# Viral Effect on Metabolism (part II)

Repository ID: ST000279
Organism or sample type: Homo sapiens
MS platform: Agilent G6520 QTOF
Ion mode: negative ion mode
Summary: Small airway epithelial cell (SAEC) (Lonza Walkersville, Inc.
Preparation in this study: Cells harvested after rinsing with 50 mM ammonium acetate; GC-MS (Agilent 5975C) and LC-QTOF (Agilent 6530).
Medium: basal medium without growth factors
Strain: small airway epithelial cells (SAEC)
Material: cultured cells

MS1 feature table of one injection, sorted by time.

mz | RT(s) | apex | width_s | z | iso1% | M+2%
504.238 | 1775 | 1.3e3 | 19 | - | - | -
375.196 | 1775 | 1.2e3 | 17 | - | - | -
417.265 | 1776 | 1.9e3 | 30 | - | - | -
289.120 | 1776 | 1.8e3 | 9 | - | - | -
254.075 | 1776 | 1.8e3 | 333 | - | - | -
494.967 | 1776 | 1.4e3 | 9 | - | - | -
234.050 | 1776 | 1.4e3 | 14 | - | - | -
441.108 | 1776 | 1.3e3 | 9 | - | - | -
194.941 | 1777 | 2.5e3 | 151 | - | - | -
474.280 | 1777 | 1.7e3 | 70 | - | - | -
419.252 | 1778 | 1.4e3 | 6 | - | - | -
457.109 | 1778 | 1.3e3 | 13 | - | - | -
287.100 | 1779 | 1.9e3 | 26 | - | - | -
341.033 | 1779 | 1.7e3 | 30 | - | - | -
388.136 | 1779 | 1.4e3 | 90 | - | - | -
555.205 | 1779 | 1.3e3 | 35 | - | - | -
372.113 | 1780 | 1.6e3 | 37 | - | - | -
248.057 | 1781 | 1.7e3 | 15 | - | - | -
268.154 | 1781 | 1.5e3 | 22 | - | - | -
491.302 | 1782 | 1.3e3 | 11 | - | - | -
178.047 | 1783 | 1.5e3 | 37 | - | - | -
289.115 | 1784 | 1.6e3 | 9 | - | - | -
565.326 | 1784 | 1.5e3 | 45 | - | - | -
590.344 | 1784 | 1.3e3 | 27 | - | - | -
455.126 | 1784 | 1.3e3 | 11 | - | - | -
470.254 | 1784 | 1.3e3 | 37 | - | - | -
583.339 | 1785 | 1.3e3 | 17 | - | - | -
625.390 | 1785 | 1.3e3 | 44 | - | - | -
244.991 | 1785 | 1.2e3 | 13 | - | - | -
234.053 | 1786 | 1.6e3 | 36 | - | - | -
430.249 | 1786 | 1.4e3 | 8 | - | - | -
445.272 | 1786 | 1.3e3 | 23 | - | - | -
285.261 | 1786 | 1.3e3 | 26 | - | - | -
263.104 | 1787 | 2.5e3 | 223 | - | - | -
473.286 | 1787 | 2.4e3 | 134 | - | - | -
489.300 | 1787 | 2.0e3 | 39 | - | - | -
183.009 | 1787 | 1.4e3 | 115 | - | - | -
313.990 | 1787 | 1.3e3 | 50 | - | - | -
417.266 | 1788 | 2.1e3 | 53 | - | - | -
635.366 | 1788 | 1.4e3 | 60 | - | - | -
420.250 | 1788 | 1.3e3 | 7 | - | - | -
297.157 | 1789 | 2.0e3 | 16 | - | - | -
248.055 | 1790 | 1.8e3 | 14 | - | - | -
235.110 | 1790 | 1.4e3 | 6 | - | - | -
210.923 | 1791 | 1.7e3 | 43 | - | - | -
423.097 | 1791 | 1.3e3 | 12 | - | - | -
463.296 | 1792 | 2.2e3 | 6 | - | - | -
365.233 | 1792 | 1.9e3 | 16 | - | - | -
462.286 | 1792 | 1.5e3 | 9 | - | - | -
430.250 | 1792 | 1.3e3 | 40 | - | - | -
344.995 | 1793 | 2.6e3 | 14 | - | - | -
156.953 | 1793 | 1.9e3 | 8 | - | - | -
248.059 | 1793 | 1.7e3 | 24 | - | - | -
295.183 | 1794 | 1.7e3 | 10 | - | - | -
347.208 | 1794 | 1.5e3 | 59 | - | - | -
207.015 | 1795 | 1.9e3 | 34 | - | - | -
289.121 | 1795 | 1.4e3 | 7 | - | - | -
460.295 | 1796 | 1.6e3 | 50 | - | - | -
377.188 | 1797 | 2.0e3 | 9 | - | - | -
157.032 | 1797 | 1.5e3 | 28 | - | - | -
592.333 | 1797 | 1.3e3 | 27 | - | - | -
463.290 | 1798 | 2.0e3 | 23 | - | - | -
446.270 | 1799 | 1.5e3 | 10 | - | - | -
269.248 | 1800 | 1.6e3 | 22 | - | - | -
420.246 | 1801 | 1.4e3 | 8 | - | - | -
369.103 | 1803 | 2.5e3 | 22 | - | - | -
555.201 | 1803 | 1.3e3 | 34 | 1 | 45 | -
462.280 | 1804 | 1.7e3 | 62 | - | - | -
307.015 | 1805 | 2.2e3 | 85 | - | - | -
195.040 | 1805 | 2.0e3 | 73 | - | - | -
476.309 | 1805 | 1.5e3 | 38 | - | - | -
418.252 | 1806 | 2.2e3 | 99 | - | - | -
487.289 | 1807 | 1.3e3 | 16 | - | - | -
377.193 | 1808 | 1.7e3 | 7 | - | - | -
430.979 | 1808 | 1.5e3 | 14 | - | - | -
366.154 | 1808 | 1.4e3 | 6 | - | - | -
439.114 | 1810 | 1.5e3 | 54 | - | - | -
443.093 | 1811 | 1.7e3 | 8 | - | - | -
178.048 | 1811 | 1.4e3 | 80 | - | - | -
419.249 | 1812 | 1.4e3 | 7 | - | - | -
592.339 | 1813 | 1.5e3 | 8 | - | - | -
295.181 | 1815 | 1.9e3 | 14 | - | - | -
377.188 | 1815 | 1.7e3 | 11 | - | - | -
156.950 | 1816 | 2.1e3 | 34 | - | - | -
145.035 | 1816 | 1.7e3 | 105 | - | - | -
244.987 | 1816 | 1.2e3 | 23 | - | - | -
463.291 | 1817 | 2.1e3 | 11 | - | - | -
277.058 | 1817 | 1.8e3 | 68 | - | - | -
423.103 | 1817 | 1.3e3 | 10 | - | - | -
194.984 | 1817 | 1.2e3 | 6 | - | - | -
210.921 | 1818 | 1.3e3 | 17 | - | - | -
315.252 | 1819 | 1.7e3 | 67 | - | - | -
446.273 | 1819 | 1.7e3 | 16 | - | - | -
366.106 | 1819 | 1.6e3 | 30 | - | - | -
234.052 | 1820 | 1.7e3 | 52 | - | - | -
289.121 | 1820 | 1.5e3 | 16 | - | - | -
590.350 | 1820 | 1.4e3 | 73 | - | - | -
625.384 | 1820 | 1.3e3 | 26 | - | - | -
391.239 | 1821 | 2.1e3 | 62 | - | - | -
443.092 | 1821 | 1.5e3 | 7 | - | - | -
178.045 | 1821 | 1.2e3 | 8 | - | - | -
295.176 | 1822 | 1.7e3 | 4 | - | - | -
365.245 | 1822 | 1.5e3 | 10 | - | - | -
420.246 | 1822 | 1.4e3 | 8 | - | - | -
489.296 | 1823 | 1.6e3 | 7 | - | - | -
222.036 | 1823 | 1.3e3 | 47 | - | - | -
463.283 | 1824 | 1.6e3 | 6 | - | - | -
272.087 | 1824 | 1.2e3 | 20 | - | - | -
380.977 | 1825 | 2.5e3 | 243 | - | - | -
388.134 | 1825 | 1.4e3 | 16 | - | - | -
207.015 | 1826 | 1.8e3 | 5 | - | - | -
460.291 | 1826 | 1.5e3 | 36 | - | - | -
441.111 | 1826 | 1.4e3 | 93 | - | - | -
565.326 | 1826 | 1.3e3 | 32 | - | - | -
304.171 | 1827 | 1.9e3 | 154 | - | - | -
295.179 | 1828 | 2.0e3 | 55 | - | - | -
474.275 | 1828 | 1.3e3 | 11 | - | - | -
194.987 | 1829 | 1.8e3 | 74 | - | - | -
621.357 | 1829 | 1.3e3 | 24 | - | - | -
475.296 | 1830 | 1.8e3 | 9 | - | - | -
487.284 | 1830 | 1.4e3 | 27 | - | - | -
309.083 | 1831 | 1.4e3 | 41 | - | - | -
344.998 | 1833 | 2.4e3 | 28 | - | - | -
178.984 | 1833 | 1.6e3 | 7 | - | - | -
248.056 | 1833 | 1.4e3 | 8 | - | - | -
199.171 | 1834 | 2.2e3 | 337 | - | - | -
307.159 | 1834 | 1.4e3 | 30 | - | - | -
268.154 | 1836 | 1.4e3 | 61 | - | - | -
341.030 | 1837 | 2.2e3 | 88 | - | - | -
476.307 | 1837 | 1.4e3 | 21 | - | - | -
443.091 | 1838 | 1.7e3 | 17 | - | - | -
210.918 | 1838 | 1.7e3 | 12 | - | - | -
463.282 | 1838 | 1.6e3 | 7 | - | - | -
423.098 | 1838 | 1.5e3 | 64 | - | - | -
409.200 | 1838 | 1.3e3 | 14 | - | - | -
446.278 | 1839 | 1.6e3 | 10 | - | - | -
444.974 | 1840 | 2.0e3 | 45 | - | - | -
372.115 | 1840 | 1.8e3 | 51 | - | - | -
417.262 | 1840 | 1.6e3 | 10 | - | - | -
347.089 | 1840 | 1.2e3 | 44 | - | - | -
449.285 | 1841 | 2.3e3 | 100 | - | - | -
369.103 | 1841 | 2.2e3 | 147 | - | - | -
463.293 | 1841 | 1.9e3 | 8 | - | - | -
178.986 | 1841 | 1.8e3 | 82 | - | - | -
625.393 | 1842 | 1.3e3 | 10 | - | - | -
365.237 | 1843 | 1.7e3 | 17 | - | - | -
276.051 | 1843 | 1.5e3 | 113 | - | - | -
592.332 | 1843 | 1.5e3 | 138 | - | - | -
397.138 | 1844 | 2.6e3 | 231 | 1 | 33 | 24
430.249 | 1844 | 1.5e3 | 21 | - | - | -
487.291 | 1844 | 1.4e3 | 8 | - | - | -
269.247 | 1845 | 1.6e3 | 48 | - | - | -
419.239 | 1845 | 1.2e3 | 14 | - | - | -
287.102 | 1846 | 2.0e3 | 104 | - | - | -
446.270 | 1846 | 1.6e3 | 16 | - | - | -
157.086 | 1846 | 1.3e3 | 42 | - | - | -
388.139 | 1847 | 1.3e3 | 7 | - | - | -
301.074 | 1848 | 1.4e3 | 30 | - | - | -
327.019 | 1850 | 2.2e3 | 6 | - | - | -
439.115 | 1850 | 1.3e3 | 8 | - | - | -
504.242 | 1852 | 1.5e3 | 17 | - | - | -
195.039 | 1853 | 1.9e3 | 16 | - | - | -
487.284 | 1853 | 1.3e3 | 30 | - | - | -
285.261 | 1853 | 1.3e3 | 44 | - | - | -
463.287 | 1854 | 1.7e3 | 24 | - | - | -
183.010 | 1854 | 1.4e3 | 48 | - | - | -
377.190 | 1855 | 1.8e3 | 83 | - | - | -
315.252 | 1856 | 1.3e3 | 57 | - | - | -
352.091 | 1858 | 2.0e3 | 83 | - | - | -
145.033 | 1858 | 1.4e3 | 6 | - | - | -
212.072 | 1858 | 1.3e3 | 29 | - | - | -
457.111 | 1858 | 1.3e3 | 5 | - | - | -
599.376 | 1860 | 1.6e3 | 109 | - | - | -
365.242 | 1860 | 1.5e3 | 9 | - | - | -
446.276 | 1860 | 1.4e3 | 9 | - | - | -
208.936 | 1862 | 1.7e3 | 66 | - | - | -
309.082 | 1862 | 1.3e3 | 46 | - | - | -
609.360 | 1863 | 1.7e3 | 53 | - | - | -
366.109 | 1863 | 1.5e3 | 7 | - | - | -
306.151 | 1863 | 1.4e3 | 47 | - | - | -
434.289 | 1864 | 2.2e3 | 24 | - | - | -
366.054 | 1866 | 1.8e3 | 254 | - | - | -
156.953 | 1866 | 1.6e3 | 5 | - | - | -
248.055 | 1867 | 1.8e3 | 11 | - | - | -
255.026 | 1868 | 2.5e3 | 89 | - | - | -
439.117 | 1868 | 1.6e3 | 14 | - | - | -
476.308 | 1868 | 1.3e3 | 28 | - | - | -
460.288 | 1868 | 1.2e3 | 15 | - | - | -
339.199 | 1868 | 1.2e3 | 6 | - | - | -
590.353 | 1870 | 1.3e3 | 8 | - | - | -
297.153 | 1871 | 2.0e3 | 277 | - | - | -
207.014 | 1872 | 1.9e3 | 67 | - | - | -
194.988 | 1872 | 1.5e3 | 47 | - | - | -
459.307 | 1873 | 2.5e3 | 219 | - | - | -
391.238 | 1873 | 2.0e3 | 58 | - | - | -
372.112 | 1873 | 1.7e3 | 53 | - | - | -
258.921 | 1873 | 1.4e3 | 10 | - | - | -
417.264 | 1874 | 1.5e3 | 28 | - | - | -
279.134 | 1874 | 1.2e3 | 12 | - | - | -
250.041 | 1875 | 1.4e3 | 4 | - | - | -
